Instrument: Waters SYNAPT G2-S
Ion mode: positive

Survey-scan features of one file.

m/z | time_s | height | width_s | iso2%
318.927 | 629 | 1.0e3 | 6 | -
475.139 | 631 | 1.4e4 | 73 | -
491.112 | 631 | 1.1e4 | 115 | -
254.980 | 631 | 2.4e3 | 51 | -
244.996 | 631 | 1.8e3 | 53 | -
416.136 | 631 | 1.2e3 | 45 | -
256.263 | 631 | 9.4e2 | 16 | -
1030.348 | 632 | 2.6e3 | 6 | -
670.507 | 632 | 1.6e3 | 15 | -
230.248 | 633 | 1.6e4 | 8 | -
675.199 | 633 | 1.0e3 | 5 | -
284.031 | 634 | 7.0e3 | 5 | -
316.054 | 634 | 4.8e3 | 127 | -
437.146 | 634 | 3.3e3 | 36 | -
477.138 | 634 | 2.7e3 | 55 | -
194.960 | 634 | 1.4e3 | 26 | -
248.201 | 634 | 1.1e3 | 7 | -
273.006 | 635 | 1.5e3 | 42 | -
669.192 | 635 | 1.1e3 | 35 | -
1091.496 | 636 | 1.2e3 | 4 | -
315.053 | 637 | 1.8e4 | 122 | -
476.140 | 637 | 5.0e3 | 72 | -
492.114 | 637 | 3.7e3 | 106 | -
1050.468 | 637 | 1.9e3 | 5 | -
453.173 | 637 | 1.6e3 | 44 | -
219.175 | 637 | 1.1e3 | 7 | -
341.156 | 637 | 1.0e3 | 7 | -
435.146 | 638 | 1.9e4 | 133 | -
226.986 | 638 | 4.7e3 | 136 | -
333.108 | 639 | 2.7e3 | 4 | -
317.051 | 639 | 2.4e3 | 67 | -
230.996 | 639 | 1.1e3 | 18 | -
452.172 | 640 | 3.8e3 | 134 | -
449.162 | 640 | 1.3e3 | 44 | -
1034.389 | 640 | 1.2e3 | 9 | -
298.921 | 642 | 4.6e3 | 4 | -
434.165 | 643 | 1.1e3 | 16 | -
329.068 | 643 | 1.1e3 | 49 | -
473.263 | 644 | 2.2e4 | 5 | 7
415.210 | 644 | 9.3e3 | 5 | -
119.086 | 644 | 5.0e3 | 7 | -
377.186 | 644 | 1.4e3 | 7 | -
524.451 | 644 | 1.1e3 | 15 | -
288.232 | 644 | 1.1e3 | 6 | -
397.162 | 647 | 6.1e4 | 127 | -
399.161 | 647 | 6.0e3 | 89 | -
413.135 | 648 | 3.2e4 | 159 | 16
531.151 | 648 | 2.5e3 | 31 | -
710.200 | 648 | 2.1e3 | 9 | -
744.580 | 648 | 1.6e3 | 53 | -
333.108 | 650 | 4.1e3 | 4 | -
272.112 | 650 | 1.8e3 | 6 | -
751.230 | 651 | 7.4e3 | 23 | 10
1136.509 | 651 | 2.4e3 | 5 | -
669.191 | 651 | 1.5e3 | 7 | -
693.177 | 652 | 2.0e3 | 23 | -
710.205 | 653 | 3.5e3 | 23 | 18
268.263 | 654 | 9.5e3 | 5 | -
371.326 | 654 | 6.3e3 | 5 | -
415.243 | 654 | 3.8e3 | 5 | -
714.533 | 654 | 2.0e3 | 12 | 14
753.234 | 654 | 1.0e3 | 18 | -
1006.348 | 656 | 2.1e3 | 7 | 18
694.179 | 657 | 1.0e3 | 16 | -
790.394 | 658 | 1.0e3 | 20 | -
832.631 | 659 | 1.4e3 | 36 | -
288.253 | 661 | 2.2e3 | 7 | -
268.263 | 663 | 1.0e4 | 6 | -
252.093 | 663 | 2.1e3 | 21 | -
407.224 | 663 | 1.3e3 | 105 | -
218.190 | 663 | 1.1e3 | 45 | -
254.108 | 663 | 1.1e3 | 36 | -
329.316 | 664 | 1.6e4 | 6 | -
372.311 | 665 | 2.5e3 | 5 | -
708.232 | 665 | 1.5e3 | 16 | -
807.492 | 666 | 1.5e3 | 3 | -
785.480 | 667 | 2.3e3 | 4 | -
763.468 | 668 | 2.6e3 | 4 | -
149.060 | 669 | 3.0e3 | 5 | -
741.455 | 669 | 2.6e3 | 4 | -
758.559 | 669 | 1.7e3 | 12 | -
719.441 | 670 | 1.8e3 | 5 | -
697.428 | 671 | 1.6e3 | 6 | -
568.476 | 672 | 1.6e3 | 11 | -
675.416 | 672 | 1.4e3 | 4 | -
416.137 | 673 | 1.3e3 | 22 | -
709.231 | 675 | 1.1e3 | 34 | -
201.164 | 676 | 5.3e3 | 8 | -
236.201 | 676 | 2.1e3 | 7 | -
241.180 | 676 | 1.1e3 | 10 | -
219.175 | 677 | 1.9e3 | 8 | -
161.133 | 677 | 1.7e3 | 7 | -
145.101 | 677 | 1.4e3 | 7 | -
802.585 | 677 | 1.4e3 | 10 | -
159.117 | 677 | 1.1e3 | 10 | -
398.164 | 679 | 1.7e4 | 126 | -
530.149 | 679 | 9.0e3 | 73 | -
406.222 | 679 | 4.5e3 | 106 | -
270.279 | 679 | 2.1e3 | 14 | -
282.279 | 679 | 1.2e3 | 12 | -
